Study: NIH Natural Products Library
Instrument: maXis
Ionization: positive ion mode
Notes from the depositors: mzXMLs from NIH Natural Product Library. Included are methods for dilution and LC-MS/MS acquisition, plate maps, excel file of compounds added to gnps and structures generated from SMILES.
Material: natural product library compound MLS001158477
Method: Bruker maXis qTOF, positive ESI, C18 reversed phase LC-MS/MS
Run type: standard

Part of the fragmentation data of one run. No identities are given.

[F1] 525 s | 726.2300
strong (>30%): 686.4383 685.4343
medium (5-30%): 687.4413
weak (<5%): 703.4511 688.4442 685.2946 371.1549

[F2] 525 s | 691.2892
strong (>30%): 688.4360 687.4402
medium (5-30%): 689.5024 689.4649 667.9949 603.3585 579.3866 495.2679 439.1996 435.3465 371.1473 352.7989 343.1241 321.1571 306.1008 287.1442 283.9391 251.0990 221.9783 216.9244 158.9595 145.9679

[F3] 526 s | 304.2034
strong (>30%): 213.2385 212.2395
medium (5-30%): 301.1696 287.1479 233.0949 197.1788

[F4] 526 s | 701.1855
strong (>30%): 699.4899 698.4572 697.8798 694.0155 693.3707 665.4467 584.4057 569.4811 489.3134 432.3001 416.2036 312.2921 302.1391 260.1777 248.1341 226.9516 211.1339 194.1193 184.8869 164.9197 158.9662 107.9706

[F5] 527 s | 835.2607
strong (>30%): 173.0784
medium (5-30%): 686.4470 685.4305 632.1979 371.1823 327.8727 226.9499 178.1566 176.1382 175.9586 175.1233 175.0921 175.0291 174.1273 174.0800 173.1071 172.1125 171.1057 161.1182 158.9663 132.0228
weak (<5%): 780.7531

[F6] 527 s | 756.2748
strong (>30%): 713.3793 712.3759 711.3804 685.4378
medium (5-30%): 754.3641 714.3853 696.3405 695.3477 686.4363 647.4526 599.3479 543.3845 521.2526 495.2661 490.1870 439.1466 433.1240 432.2285 317.0547 274.1454 194.1415 158.9651

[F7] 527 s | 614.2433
strong (>30%): 611.9307 611.4345 611.4131 573.2966 571.0829 558.3597 503.3044 502.3144 474.1732 431.2869 428.2460 390.1862 381.2265 169.0008 119.1400
medium (5-30%): 577.4644 528.7999 524.9214 508.3288 411.1182 378.2015 159.1135

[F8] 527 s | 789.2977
strong (>30%): 729.5280 678.4244 677.4180 617.4027 505.2740 279.0851 235.0982 207.1043 205.0884 130.1607 124.0898 123.0980 122.0956
medium (5-30%): 787.5925 685.4207 562.3221 435.1631 243.9412 236.0981 233.0800 189.0870 158.9660

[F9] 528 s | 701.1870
strong (>30%): 697.6165 678.7011 669.9461 662.1285 633.9200 633.4388 541.4234 531.3564 527.3680 515.8950 512.2939 435.6582 415.2768 391.9285 375.1728 357.1488 341.1069 311.2913 226.9541 190.1549 159.9656 158.9625

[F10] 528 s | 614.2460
strong (>30%): 612.5605 612.4114 611.9404 611.4113 504.3292 502.3058 481.1542 446.3073 439.2130 390.1742 357.0660 341.0297 335.1270 328.0671 287.0060 283.2593 283.0345 256.2327 226.9491 211.0036 148.9964 101.0596

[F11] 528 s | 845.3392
strong (>30%): 843.5998 807.0579 733.4792 731.5335 673.4660 561.3497 507.3551 486.2712 449.2087 447.9444 371.1506 297.1006 279.0828 251.0854 232.8972 226.9480 200.1719 189.0929 184.1121 182.1931 167.0709 146.0545

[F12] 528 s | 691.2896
strong (>30%): 689.4900 688.4371 687.4410
medium (5-30%): 688.1915 658.9111 608.3981 579.3795 577.3648 526.2233 495.2560 490.0221 405.1831 401.9485 309.2779 265.9712 241.0126 216.9180 194.9825 184.8922 180.1117 129.9907 112.0620

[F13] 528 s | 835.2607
strong (>30%): 173.0775
medium (5-30%): 831.5792 685.4250 620.4029 430.9123 423.2397 329.2361 289.7335 289.0699 226.9512 175.1235 174.1292 174.0876 172.1616 172.1093 171.0595 170.1063 158.9654 158.1158 146.0882 135.0169 129.1208

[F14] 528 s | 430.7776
strong (>30%): 429.2554 415.2849 386.6782 366.9074 312.3044 311.2973 252.8684 233.1038 229.0076 228.0658 226.9617 226.9504 183.0592 161.1332 158.9639 149.0207 115.9100 111.0425 99.0469
medium (5-30%): 349.2082 311.2340 188.1130

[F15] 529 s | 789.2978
strong (>30%): 786.5840 729.5299 678.4607 677.4181 617.4014 505.2759 297.0985 280.0878 279.0884 261.0770 251.0908 235.0948 233.0810 226.9474 207.1010 205.0861 187.0784 159.0782 123.0964 122.0958
medium (5-30%): 208.1058 158.9664

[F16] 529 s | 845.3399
strong (>30%): 843.6070 842.6454 785.6077 746.9706 733.4833 674.4642 673.4775 562.3407 471.0962 420.8844 391.2863 371.1755 369.9174 362.9265 305.1486 297.0999 279.0873 261.0745 207.1016 187.0580 184.1100 128.9540

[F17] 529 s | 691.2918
strong (>30%): 689.4932 687.4412 579.3787
medium (5-30%): 689.6748 688.5426 688.4413 686.0314 681.5971 677.1358 670.9404 642.4268 577.3663 569.3950 534.9775 487.7072 353.1204 343.2384 328.2040 218.9287 129.9872 99.9243 95.0881

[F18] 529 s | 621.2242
strong (>30%): 619.6735 619.5057 619.3954 618.4573 594.0721 579.4724 567.1887 554.8661 551.2855 460.3500 449.2467 424.2556 414.2471 320.0097 281.0489 265.9653 245.3015 216.9191 205.1071 163.0767 158.8448 115.1164

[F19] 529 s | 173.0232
strong (>30%): 160.1003 159.0936 158.1007 157.0863 156.0702 155.0673 145.0699 144.0754 143.0680 140.0536 130.0701 128.0487 117.0570
medium (5-30%): 145.0867

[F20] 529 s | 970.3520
strong (>30%): 911.6436 854.5873 798.5084 738.4938 640.2443 587.3629 524.8569 437.7458 430.8999 418.2110 400.1919 362.9189 354.1725 344.1941 336.1575 326.1749 309.1317 307.1603 304.3149 265.9621 226.9506 216.9191

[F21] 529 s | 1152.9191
strong (>30%): 1151.2810 357.0685 226.9494
medium (5-30%): 870.6799 742.6616 498.8854 488.8683 477.3286 418.9512 401.9484 344.9958 341.0149 338.0224 285.9246 284.9730 282.9526 265.9643 216.9287 184.8812 158.9731 147.0616 126.9027

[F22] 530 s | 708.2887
strong (>30%): 706.4891 706.4750 705.5659 705.4909 691.8038 663.4405 641.4536 607.4006 554.8661 551.3158 508.3551 496.2687 495.2708 439.1336 371.1514 311.2979 251.0580 216.8282 200.1693 158.9602 135.0030 129.9885

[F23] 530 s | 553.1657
strong (>30%): 551.6320 550.6229 498.2847 497.2778
medium (5-30%): 551.3544 518.3347 514.9644 499.2864 441.2159 434.0480 413.2677 387.2970 327.9915 298.3519 259.1417 226.9612 216.9163 198.1917 174.9356 163.0108 158.9879 158.0132

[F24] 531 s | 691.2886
strong (>30%): 689.4986 687.4333
medium (5-30%): 689.1006 688.4420 665.2924 658.8909 633.4382 620.4329 580.3782 579.3898 578.3541 577.3607 478.7083 423.3136 363.1809 307.1710 301.2144 268.9470 226.9464 211.0095 179.0663 135.0085

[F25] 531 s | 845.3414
strong (>30%): 786.5994 733.5834 733.4714 685.4117 674.4666 673.4533 410.8961 391.2821 297.0975 279.0861 226.9457 205.1044 189.0916 180.1812
medium (5-30%): 621.3900 561.3414 506.2710 435.2762 265.9661 205.0845 134.0290 107.0893

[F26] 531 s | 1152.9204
strong (>30%): 1151.2784 226.9452
medium (5-30%): 748.6894 598.0085 509.3522 491.9716 473.0988 443.1428 431.0966 431.0594 430.9106 371.0939 368.8658 361.0676 359.0320 355.0720 343.8658 301.0507 227.9547 216.9163 159.9682 129.9862

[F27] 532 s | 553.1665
strong (>30%): 551.6278 551.3565 550.6283 498.2802 497.2766 298.3499
medium (5-30%): 550.5333 519.2729 516.3020 499.2748 314.1905 287.1410 283.2589 281.1725 252.8874 244.1279 243.1276 158.9641 156.0802 155.8590 129.9884 106.9452

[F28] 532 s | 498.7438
strong (>30%): 496.5688 461.2218 455.3167 371.1552 370.7527 321.1431 300.1479 293.1448 273.2266 269.2408 231.0058 229.0889 226.9478 220.0788 204.0938 176.9790 172.1198 158.9633 156.9791 149.0620 129.9839 123.1155

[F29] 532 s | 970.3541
strong (>30%): 911.6400 910.6369 850.6127 804.6851 798.5157 631.5471 626.3489 419.1878 401.1886 400.2493 400.1756 372.1787 362.9321 354.1682 327.1702 319.1382 312.2321 309.1303 265.9525 228.1350 226.9510 189.0915

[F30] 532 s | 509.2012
strong (>30%): 507.3304 506.3344 469.3120 381.3429 373.1478 372.1566 371.1676 284.2949 256.2694 256.0719 171.0561 151.9726 129.9862 122.0978 109.0985
medium (5-30%): 505.3175 381.2846 375.1458 357.1451 316.7888 172.1198 137.0015

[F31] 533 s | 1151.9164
strong (>30%): 882.8439 790.5933 748.3353 739.0974 640.8189 598.8798 429.0781 371.0923 363.3516 356.0651 355.0608 299.0903 296.9841 282.9642 280.7855 270.9760 265.9613 239.2701 226.9504 178.1804 107.9685 105.0294

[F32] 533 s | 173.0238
strong (>30%): 160.0993 159.0958 158.0807 157.0950 156.0653 151.0490 145.0741 132.0661 130.0633
medium (5-30%): 129.0507 128.0600

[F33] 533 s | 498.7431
strong (>30%): 496.3427 496.3008 495.5493 462.4493 442.3679 428.0563 363.1695 298.1445 287.0196 226.9517 215.1027 189.0258 177.1035 172.1224 158.9619 123.1199 107.0814
medium (5-30%): 445.7147 285.2958 252.8684 184.8922

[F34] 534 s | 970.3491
strong (>30%): 967.7054 967.6621 911.6626 910.6290 851.6172 798.4968 492.3247 418.1843 400.1869 400.1612 354.1681 336.1575 323.3510 321.1751 308.1543 294.9406 281.1525 270.1756 226.9525 217.1039 173.1056 165.0576

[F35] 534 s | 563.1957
strong (>30%): 561.3926 561.3460 560.9920 560.3832 560.3134 558.4822 533.3541 529.2940 516.2341 481.2591 473.3411 310.3253 299.2934 270.8696 267.1027 241.0435 226.9523 219.1232 184.8825 171.0587 158.9590 107.0481

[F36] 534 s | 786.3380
strong (>30%): 729.5200 617.4008 297.0983 279.0861 233.0807 207.1032 122.0977
medium (5-30%): 784.5678 783.1800 730.5266 677.4222 674.4608 562.3212 505.2765 261.0734 235.0939 226.9476 217.0904 208.1037 205.0860 189.0870 187.0732

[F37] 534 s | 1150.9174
strong (>30%): 1079.8915 430.9192 430.0928 429.0780 371.1025 359.0247 356.0649 355.0668 333.9407 299.0631 281.0464 266.9989 226.9533 149.0488
medium (5-30%): 731.8385 543.1026 490.8734 466.1078 372.0909 358.0675 207.0334 147.0642

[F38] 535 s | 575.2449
strong (>30%): 573.5590 573.4363 573.3849 572.6030 572.5251 572.4236 565.7969 507.4633 466.9762 464.3134 463.3015 445.2824 441.3057 373.1520 371.1595 321.0007 311.3011 272.7205 224.1307 216.9194 207.1992 195.1217

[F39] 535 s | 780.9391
strong (>30%): 777.5621 624.1023 599.4553 568.0289 544.3130 398.8347 386.1842 371.1554 341.2580 279.1840 235.0895 233.0858 230.9334 226.9512 221.0841 207.1161 193.0920 161.0121 158.9655 156.0182 132.9919 122.0966

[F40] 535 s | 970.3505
strong (>30%): 910.6553 910.6193 798.5128 626.3483 430.9160 418.1880 400.1694 372.1828 357.2206 354.1711 344.1788 336.1520 326.1769 309.1697 226.9537 217.1081
medium (5-30%): 852.6813 311.1672 304.3071 265.1484 256.9647 156.9868

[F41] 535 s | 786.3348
strong (>30%): 783.1688 729.5294 677.4166 674.4571 618.3956 617.4026 560.3228 505.2761 488.2621 297.0983 280.0855 279.0867 235.0948 233.0790 226.9510 208.1112 207.0987 205.0803 189.0928 187.0785 122.0950
medium (5-30%): 261.0773

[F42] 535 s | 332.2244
strong (>30%): 240.2653
medium (5-30%): 330.2159 316.1376 291.1448 290.1574 275.1548 241.2757 240.2997 206.0977 205.0704 119.0836 117.0658

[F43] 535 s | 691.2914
strong (>30%): 689.4999 579.3887 577.3708 226.9478 158.9640
medium (5-30%): 676.6088 672.4528 667.1268 635.4651 621.4174 580.3824 578.3656 528.1184 468.2846 465.2501 465.0385 361.0225 309.2782 216.9285 160.9641 104.9826 95.0960

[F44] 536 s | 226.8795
strong (>30%): 212.1298 211.1280 209.1143 198.1385 198.0908 197.2262 197.1116 196.0958 195.0827 185.1064 183.0888 182.0852 171.0796 170.0996 168.0783 156.0703 155.0600
medium (5-30%): 210.1084 198.1133 194.0832

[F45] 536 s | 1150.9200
strong (>30%): 582.7707 568.8446 430.9230 429.0752 401.9407 360.0245 356.0713 355.0697 354.8432 315.1932 300.0652 297.0888 284.9987 281.0474 271.2989 265.9673 253.1312 226.9446 225.0761 225.0403 158.9653 134.9984

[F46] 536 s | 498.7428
strong (>30%): 454.3277 400.1670 260.1006 232.1082 226.9521 163.1149 160.0386 158.9657 149.1228 122.1039
medium (5-30%): 497.1989 496.6842 495.5738 457.3483 453.3652 443.3187 313.2000 252.8685 235.1046 233.1798 229.0980 120.9630

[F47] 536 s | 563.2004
strong (>30%): 561.4791 561.3877 560.4736 226.9502 158.9627 156.9567
medium (5-30%): 561.5343 561.1995 527.3681 522.3472 519.2775 460.4528 422.7323 391.2748 378.0310 371.2395 332.2047 312.3376 299.3485 293.1755 281.2978 212.1675

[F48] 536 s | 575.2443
strong (>30%): 573.4225 572.4960 571.4969 494.3804 459.2876 455.3379 429.9568 407.2330 387.1638 375.1844 371.1580 351.1881 282.2750 182.1905
medium (5-30%): 572.8676 512.4427 464.2916 463.2972 444.1740 376.1951 310.1781 233.1981

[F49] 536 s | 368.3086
strong (>30%): 324.3174 301.2075 284.2949 282.2783 232.8092 227.1741 225.1119 185.8949 173.9210 172.1329 169.9413 168.1403
medium (5-30%): 147.1148

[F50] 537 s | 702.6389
strong (>30%): 475.4002 434.2843 362.9173 296.7303 226.9550 158.9627 136.1154 135.9111 125.9986 122.0929
medium (5-30%): 700.4845 674.0532 669.4570 619.3872 492.4131 484.2896 430.9602 427.3031 322.1640 304.1333 297.9659 184.8868

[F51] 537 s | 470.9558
strong (>30%): 172.1154 116.0534
medium (5-30%): 469.3872 468.7708 396.1479 358.3006 355.1993 352.1787 330.1685 286.0432 272.0927 251.1496 234.0254 226.9670 206.1003 175.0172 174.1152 158.9628 150.8411 129.9871 129.1456 117.0603

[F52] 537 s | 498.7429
strong (>30%): 424.1533 381.3272 351.6635 226.9514 208.8956 158.9649 132.9321
medium (5-30%): 496.3780 495.3099 484.2544 456.3278 417.0145 414.9118 265.1449 199.0949 184.8894 181.0719 161.1281 160.9665 159.7995 156.9841 104.9865

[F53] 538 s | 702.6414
strong (>30%): 699.4920 226.9507 158.9636
medium (5-30%): 700.2999 699.4364 634.0502 439.0628 403.2544 362.9258 354.8955 313.2985 304.1654 298.9078 286.1367 281.2492 269.9597 263.2814 228.9533 218.9111 209.1171 190.1302 157.1687

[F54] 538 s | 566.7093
strong (>30%): 564.5883 564.3688 563.3728 226.9507 158.9651
medium (5-30%): 563.4568 533.3033 532.3754 529.4908 527.4091 437.2631 371.1435 343.6848 331.1420 241.1084 232.9245 228.9624 217.1126 185.1466 185.0708 143.0919 115.0759

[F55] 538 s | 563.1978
strong (>30%): 561.4008 226.9527 158.9638
medium (5-30%): 560.3598 559.7952 545.8271 540.1506 533.3631 521.2566 518.3298 412.2930 370.1511 357.1412 341.8240 337.1010 298.2682 282.3016 281.2912 273.1598 251.0329 211.0007 184.8894

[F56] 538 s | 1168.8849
strong (>30%): 1167.2557 1167.1865 981.0441 876.7396 835.0754 789.5383 787.5964 729.7930 719.7894 643.8756 522.8664 506.2976 486.9122 467.2165 396.1835 371.1397 339.0735 311.9577 242.9166 226.9530 216.9250 158.9577

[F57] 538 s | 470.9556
strong (>30%): 172.1142 116.0512
medium (5-30%): 424.1170 358.3049 288.0222 287.0334 281.8975 268.0209 255.1240 244.0100 210.0683 208.0941 174.1087 173.1177 158.9669 129.9821 128.1503 117.0551 116.0731 112.0537 95.9753 95.8895

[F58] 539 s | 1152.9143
strong (>30%): 1151.2849 226.9524
medium (5-30%): 1150.9987 1150.8627 884.7798 728.7944 527.4052 504.3204 490.8779 462.6857 451.8583 401.9451 371.1594 361.0566 287.0064 282.0646 268.9738 267.9983 253.1093 243.9395 229.0169 221.0752

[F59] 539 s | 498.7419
strong (>30%): 496.2900 495.4037 357.0928 354.0979 226.9505 158.9632
medium (5-30%): 497.2083 441.2891 431.6757 373.2098 342.6640 256.2442 236.1252 227.0723 226.9824 184.8870 156.9793
weak (<5%): 434.3636 330.3498

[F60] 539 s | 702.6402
strong (>30%): 227.9549 226.9514 158.9635
medium (5-30%): 699.5637 699.4979 669.4731 665.4625 661.4689 590.3535 476.8990 462.3091 435.3223 434.2641 433.2568 379.9299 323.2369 268.1319 267.0348 216.9224 189.9164 162.9431 121.0682
